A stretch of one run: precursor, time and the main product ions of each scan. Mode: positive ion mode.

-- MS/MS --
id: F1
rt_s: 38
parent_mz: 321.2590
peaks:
| 80.032 | 101 |;
| 80.047 | 72 |;
| 109.027 | 140 |;
| 124.039 | 999 |;
| 125.043 | 110 |;
| 127.043 | 67 |;
| 135.120 | 74 |;
| 160.073 | 85 |;
| 166.064 | 99 |;
| 185.079 | 81 |;
| 192.078 | 164 |

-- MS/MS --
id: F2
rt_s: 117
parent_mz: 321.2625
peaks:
| 81.034 | 71 |;
| 113.962 | 75 |;
| 124.038 | 999 |;
| 125.040 | 167 |;
| 173.099 | 65 |;
| 217.993 | 65 |;
| 265.096 | 63 |;
| 303.138 | 54 |

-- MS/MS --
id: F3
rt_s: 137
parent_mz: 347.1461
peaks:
| 125.059 | 93 |;
| 153.059 | 159 |;
| 154.059 | 187 |;
| 155.051 | 82 |;
| 155.076 | 103 |;
| 165.073 | 115 |;
| 179.082 | 117 |;
| 185.080 | 86 |;
| 194.070 | 87 |;
| 211.074 | 999 |;
| 212.077 | 192 |;
| 225.090 | 147 |;
| 229.105 | 171 |;
| 231.081 | 99 |;
| 233.093 | 91 |;
| 237.087 | 91 |;
| 251.109 | 192 |;
| 252.111 | 98 |

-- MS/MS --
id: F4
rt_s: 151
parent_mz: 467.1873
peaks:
| 115.074 | 57 |;
| 131.049 | 45 |;
| 135.069 | 48 |;
| 175.078 | 49 |;
| 184.075 | 58 |;
| 203.054 | 48 |;
| 209.083 | 52 |;
| 224.068 | 48 |;
| 225.109 | 90 |;
| 239.101 | 46 |;
| 267.151 | 73 |;
| 277.122 | 50 |;
| 283.148 | 115 |;
| 305.130 | 50 |;
| 363.127 | 53 |;
| 368.140 | 56 |;
| 449.179 | 62 |;
| 467.188 | 999 |

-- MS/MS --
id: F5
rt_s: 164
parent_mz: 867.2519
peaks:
| 123.048 | 106 |;
| 156.011 | 679 |;
| 181.046 | 206 |;
| 182.052 | 93 |;
| 219.101 | 328 |;
| 220.106 | 111 |;
| 249.110 | 292 |;
| 284.155 | 98 |;
| 285.020 | 999 |;
| 286.022 | 111 |;
| 287.017 | 361 |;
| 340.088 | 103 |;
| 439.119 | 98 |;
| 470.219 | 98 |;
| 581.143 | 95 |;
| 587.212 | 157 |;
| 605.222 | 114 |;
| 607.213 | 124 |

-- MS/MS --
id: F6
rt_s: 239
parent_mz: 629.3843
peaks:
| 89.059 | 597 |;
| 102.068 | 198 |;
| 124.082 | 128 |;
| 131.072 | 97 |;
| 133.086 | 999 |;
| 149.060 | 104 |;
| 175.098 | 149 |;
| 177.110 | 431 |;
| 184.075 | 103 |;
| 195.120 | 123 |;
| 199.095 | 175 |;
| 221.132 | 149 |;
| 239.149 | 121 |;
| 283.175 | 183 |;
| 349.188 | 99 |;
| 375.191 | 116 |;
| 393.207 | 128 |;
| 523.268 | 97 |

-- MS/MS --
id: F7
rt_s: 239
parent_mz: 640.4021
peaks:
| 89.060 | 681 |;
| 102.068 | 117 |;
| 113.057 | 117 |;
| 117.091 | 104 |;
| 124.081 | 134 |;
| 133.086 | 999 |;
| 134.090 | 112 |;
| 175.094 | 156 |;
| 177.111 | 650 |;
| 178.112 | 101 |;
| 211.135 | 103 |;
| 221.139 | 215 |;
| 239.149 | 122 |;
| 265.166 | 111 |;
| 283.175 | 217 |;
| 309.190 | 103 |;
| 327.201 | 119 |;
| 637.391 | 127 |

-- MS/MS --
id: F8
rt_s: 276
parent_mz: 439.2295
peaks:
| 105.069 | 121 |;
| 150.065 | 73 |;
| 153.090 | 104 |;
| 161.096 | 73 |;
| 177.126 | 83 |;
| 183.089 | 75 |;
| 211.095 | 177 |;
| 229.141 | 88 |;
| 245.149 | 106 |;
| 251.120 | 129 |;
| 267.117 | 110 |;
| 268.120 | 90 |;
| 274.140 | 77 |;
| 385.193 | 75 |;
| 421.247 | 86 |;
| 436.275 | 227 |;
| 437.275 | 135 |;
| 439.228 | 999 |

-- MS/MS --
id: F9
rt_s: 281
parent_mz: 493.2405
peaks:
| 125.095 | 230 |;
| 135.113 | 121 |;
| 146.105 | 176 |;
| 147.118 | 114 |;
| 175.111 | 131 |;
| 211.105 | 114 |;
| 245.136 | 114 |;
| 249.110 | 840 |;
| 250.112 | 124 |;
| 253.108 | 129 |;
| 267.120 | 193 |;
| 267.156 | 124 |;
| 275.167 | 126 |;
| 305.133 | 644 |;
| 306.141 | 238 |;
| 447.277 | 129 |;
| 491.292 | 131 |;
| 493.239 | 999 |

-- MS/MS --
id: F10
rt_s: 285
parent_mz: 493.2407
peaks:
| 108.089 | 41 |;
| 139.079 | 43 |;
| 153.068 | 38 |;
| 177.091 | 39 |;
| 217.156 | 58 |;
| 219.103 | 38 |;
| 229.149 | 71 |;
| 249.109 | 125 |;
| 250.110 | 42 |;
| 253.102 | 39 |;
| 257.982 | 40 |;
| 305.132 | 88 |;
| 309.052 | 43 |;
| 351.147 | 43 |;
| 449.295 | 59 |;
| 491.256 | 53 |;
| 491.293 | 81 |;
| 493.238 | 999 |

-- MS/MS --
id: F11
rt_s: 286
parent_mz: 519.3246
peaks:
| 89.048 | 70 |;
| 91.056 | 73 |;
| 133.087 | 65 |;
| 174.070 | 60 |;
| 191.071 | 91 |;
| 245.131 | 79 |;
| 249.140 | 70 |;
| 251.178 | 70 |;
| 317.172 | 67 |;
| 373.193 | 70 |;
| 377.185 | 63 |;
| 403.206 | 93 |;
| 405.225 | 93 |;
| 501.308 | 81 |;
| 503.298 | 65 |;
| 517.282 | 118 |;
| 517.313 | 119 |;
| 519.325 | 999 |

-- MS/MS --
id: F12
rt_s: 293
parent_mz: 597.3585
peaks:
| 99.043 | 68 |;
| 105.070 | 79 |;
| 121.065 | 68 |;
| 125.096 | 77 |;
| 139.081 | 54 |;
| 191.148 | 75 |;
| 197.080 | 59 |;
| 223.134 | 69 |;
| 227.128 | 130 |;
| 267.160 | 75 |;
| 349.209 | 63 |;
| 353.224 | 63 |;
| 409.183 | 73 |;
| 423.195 | 84 |;
| 537.349 | 62 |;
| 579.346 | 85 |;
| 595.342 | 130 |;
| 597.361 | 999 |

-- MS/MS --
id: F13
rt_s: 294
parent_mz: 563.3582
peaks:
| 147.113 | 171 |;
| 163.110 | 106 |;
| 181.083 | 120 |;
| 209.152 | 108 |;
| 215.146 | 104 |;
| 291.159 | 97 |;
| 319.193 | 225 |;
| 335.183 | 104 |;
| 337.193 | 97 |;
| 349.160 | 133 |;
| 415.241 | 115 |;
| 445.258 | 110 |;
| 448.284 | 115 |;
| 503.295 | 108 |;
| 505.307 | 106 |;
| 546.346 | 138 |;
| 561.338 | 250 |;
| 563.355 | 999 |

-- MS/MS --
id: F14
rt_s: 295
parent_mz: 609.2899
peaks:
| 123.079 | 143 |;
| 149.095 | 95 |;
| 189.111 | 226 |;
| 209.078 | 279 |;
| 211.098 | 111 |;
| 227.130 | 83 |;
| 245.141 | 133 |;
| 253.105 | 98 |;
| 283.153 | 88 |;
| 293.136 | 88 |;
| 421.191 | 86 |;
| 423.195 | 128 |;
| 423.238 | 85 |;
| 435.207 | 128 |;
| 593.324 | 126 |;
| 606.409 | 83 |;
| 607.327 | 136 |;
| 609.290 | 999 |

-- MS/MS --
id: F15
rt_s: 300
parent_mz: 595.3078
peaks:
| 125.096 | 62 |;
| 143.103 | 56 |;
| 153.087 | 58 |;
| 167.073 | 57 |;
| 171.106 | 53 |;
| 209.079 | 391 |;
| 210.081 | 69 |;
| 211.095 | 54 |;
| 227.125 | 104 |;
| 377.198 | 56 |;
| 387.244 | 53 |;
| 407.204 | 229 |;
| 408.205 | 66 |;
| 409.218 | 184 |;
| 435.199 | 109 |;
| 437.213 | 54 |;
| 593.327 | 235 |;
| 595.310 | 999 |

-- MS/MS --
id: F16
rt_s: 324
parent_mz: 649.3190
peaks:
| 125.096 | 105 |;
| 135.120 | 123 |;
| 151.111 | 100 |;
| 167.107 | 92 |;
| 181.123 | 98 |;
| 184.074 | 105 |;
| 191.107 | 93 |;
| 211.096 | 114 |;
| 227.127 | 154 |;
| 249.109 | 165 |;
| 267.121 | 77 |;
| 367.194 | 85 |;
| 407.205 | 108 |;
| 423.198 | 82 |;
| 431.262 | 83 |;
| 647.348 | 103 |;
| 647.410 | 126 |;
| 649.319 | 999 |

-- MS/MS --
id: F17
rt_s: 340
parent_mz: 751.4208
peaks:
| 123.078 | 190 |;
| 151.114 | 133 |;
| 189.113 | 166 |;
| 227.127 | 261 |;
| 267.117 | 122 |;
| 293.209 | 176 |;
| 387.239 | 133 |;
| 407.203 | 128 |;
| 407.239 | 138 |;
| 423.197 | 176 |;
| 424.205 | 152 |;
| 481.240 | 141 |;
| 563.316 | 225 |;
| 567.357 | 171 |;
| 577.340 | 149 |;
| 735.385 | 138 |;
| 749.401 | 271 |;
| 751.426 | 999 |

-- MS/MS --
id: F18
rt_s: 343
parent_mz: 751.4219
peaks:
| 111.083 | 98 |;
| 173.136 | 116 |;
| 189.111 | 100 |;
| 213.109 | 96 |;
| 227.128 | 367 |;
| 228.126 | 112 |;
| 249.151 | 128 |;
| 275.201 | 90 |;
| 277.179 | 128 |;
| 351.214 | 102 |;
| 370.237 | 92 |;
| 423.207 | 110 |;
| 435.237 | 90 |;
| 561.300 | 104 |;
| 565.328 | 96 |;
| 577.330 | 114 |;
| 749.416 | 239 |;
| 751.423 | 999 |

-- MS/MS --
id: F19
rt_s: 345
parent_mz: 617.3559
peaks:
| 97.099 | 158 |;
| 107.084 | 140 |;
| 125.096 | 181 |;
| 189.110 | 117 |;
| 190.115 | 199 |;
| 227.128 | 999 |;
| 228.130 | 165 |;
| 239.128 | 197 |;
| 241.137 | 121 |;
| 397.224 | 209 |;
| 399.233 | 119 |;
| 411.243 | 135 |;
| 413.256 | 126 |;
| 415.234 | 137 |;
| 427.238 | 181 |;
| 429.253 | 131 |;
| 615.337 | 257 |;
| 617.357 | 156 |

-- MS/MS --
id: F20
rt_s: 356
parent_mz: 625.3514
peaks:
| 125.096 | 99 |;
| 147.118 | 56 |;
| 183.145 | 56 |;
| 189.110 | 88 |;
| 211.092 | 55 |;
| 227.130 | 76 |;
| 237.157 | 61 |;
| 274.931 | 61 |;
| 325.242 | 61 |;
| 415.963 | 72 |;
| 437.243 | 66 |;
| 465.250 | 87 |;
| 477.990 | 132 |;
| 540.004 | 86 |;
| 558.022 | 75 |;
| 622.029 | 999 |;
| 623.028 | 233 |;
| 623.356 | 97 |

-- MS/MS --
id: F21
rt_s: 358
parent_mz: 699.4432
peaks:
| 95.085 | 105 |;
| 99.080 | 92 |;
| 133.085 | 92 |;
| 151.112 | 79 |;
| 175.100 | 71 |;
| 177.112 | 92 |;
| 181.116 | 91 |;
| 189.114 | 79 |;
| 227.127 | 214 |;
| 249.129 | 71 |;
| 293.204 | 115 |;
| 307.186 | 87 |;
| 353.215 | 83 |;
| 401.221 | 79 |;
| 403.236 | 83 |;
| 479.244 | 76 |;
| 697.419 | 204 |;
| 699.443 | 999 |

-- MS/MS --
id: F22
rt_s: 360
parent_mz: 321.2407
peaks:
| 78.036 | 90 |;
| 95.085 | 82 |;
| 124.039 | 999 |;
| 124.059 | 169 |;
| 125.046 | 127 |;
| 135.083 | 79 |;
| 150.117 | 124 |;
| 163.034 | 87 |;
| 164.114 | 84 |;
| 175.094 | 82 |;
| 229.071 | 79 |;
| 238.108 | 79 |;
| 245.065 | 66 |;
| 269.171 | 82 |;
| 319.160 | 55 |

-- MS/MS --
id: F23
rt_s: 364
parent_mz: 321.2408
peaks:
| 80.047 | 110 |;
| 81.072 | 74 |;
| 124.038 | 999 |;
| 125.039 | 133 |;
| 135.082 | 51 |;
| 147.080 | 53 |;
| 185.098 | 54 |;
| 191.104 | 56 |;
| 195.120 | 81 |;
| 259.096 | 67 |;
| 281.141 | 54 |;
| 284.112 | 61 |;
| 306.171 | 63 |

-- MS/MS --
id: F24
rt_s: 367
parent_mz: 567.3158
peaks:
| 109.098 | 82 |;
| 155.106 | 102 |;
| 177.114 | 93 |;
| 193.124 | 117 |;
| 241.132 | 76 |;
| 335.192 | 98 |;
| 363.223 | 115 |;
| 371.247 | 100 |;
| 379.207 | 169 |;
| 380.209 | 87 |;
| 393.220 | 214 |;
| 423.194 | 143 |;
| 424.202 | 84 |;
| 449.231 | 117 |;
| 550.334 | 76 |;
| 564.318 | 87 |;
| 565.369 | 241 |;
| 567.314 | 999 |

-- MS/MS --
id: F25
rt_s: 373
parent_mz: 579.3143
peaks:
| 113.098 | 83 |;
| 125.093 | 85 |;
| 133.084 | 89 |;
| 189.113 | 101 |;
| 205.120 | 89 |;
| 209.079 | 248 |;
| 235.130 | 79 |;
| 251.130 | 96 |;
| 301.137 | 160 |;
| 355.226 | 74 |;
| 391.211 | 255 |;
| 392.210 | 98 |;
| 393.227 | 89 |;
| 417.221 | 80 |;
| 435.201 | 107 |;
| 576.325 | 267 |;
| 577.332 | 363 |;
| 579.315 | 999 |

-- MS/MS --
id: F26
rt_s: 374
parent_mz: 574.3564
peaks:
| 123.080 | 360 |;
| 125.096 | 462 |;
| 153.092 | 553 |;
| 155.110 | 338 |;
| 171.100 | 435 |;
| 189.111 | 978 |;
| 191.107 | 306 |;
| 227.128 | 999 |;
| 243.119 | 295 |;
| 245.138 | 285 |;
| 332.187 | 290 |;
| 369.226 | 838 |;
| 395.200 | 338 |;
| 413.215 | 510 |;
| 419.223 | 306 |;
| 539.323 | 746 |;
| 557.343 | 354 |;
| 561.322 | 301 |

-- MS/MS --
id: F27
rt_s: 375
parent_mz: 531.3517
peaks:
| 97.101 | 399 |;
| 125.096 | 593 |;
| 127.111 | 316 |;
| 135.080 | 179 |;
| 143.108 | 194 |;
| 171.102 | 181 |;
| 189.112 | 660 |;
| 201.149 | 396 |;
| 213.117 | 173 |;
| 227.128 | 748 |;
| 228.137 | 290 |;
| 245.137 | 313 |;
| 343.247 | 339 |;
| 369.225 | 207 |;
| 371.242 | 378 |;
| 387.236 | 766 |;
| 513.339 | 199 |;
| 531.358 | 999 |

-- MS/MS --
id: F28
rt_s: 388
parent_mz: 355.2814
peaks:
| 70.987 | 72 |;
| 105.071 | 68 |;
| 120.092 | 74 |;
| 121.099 | 108 |;
| 135.116 | 52 |;
| 151.011 | 62 |;
| 157.100 | 50 |;
| 219.174 | 72 |;
| 225.089 | 68 |;
| 261.251 | 66 |;
| 353.282 | 102 |;
| 355.282 | 999 |

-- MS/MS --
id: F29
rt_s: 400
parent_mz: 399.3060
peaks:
| 48.005 | 16 |;
| 95.085 | 18 |;
| 107.087 | 16 |;
| 109.103 | 15 |;
| 110.091 | 16 |;
| 155.093 | 24 |;
| 163.110 | 15 |;
| 175.024 | 15 |;
| 177.095 | 15 |;
| 187.130 | 15 |;
| 187.154 | 21 |;
| 190.116 | 18 |;
| 192.952 | 16 |;
| 193.190 | 16 |;
| 296.289 | 31 |;
| 305.988 | 15 |;
| 309.277 | 33 |;
| 399.305 | 999 |

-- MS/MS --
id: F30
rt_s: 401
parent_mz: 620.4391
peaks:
| 89.059 | 110 |;
| 102.066 | 50 |;
| 133.085 | 169 |;
| 177.111 | 108 |;
| 221.137 | 42 |;
| 283.261 | 999 |;
| 284.264 | 157 |;
| 540.004 | 55 |;
| 620.439 | 560 |

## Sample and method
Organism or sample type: Homo sapiens
Acquired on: maXis
Sample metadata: time: lab visit; method: reverse phase C18, ESI positive, maXis Impact HD; material: face skin swab; treatment: immunosuppressant therapy after organ transplant; side: Left; extract: methanol 100%; clinical group: transplant recipients, chronic illness
Study: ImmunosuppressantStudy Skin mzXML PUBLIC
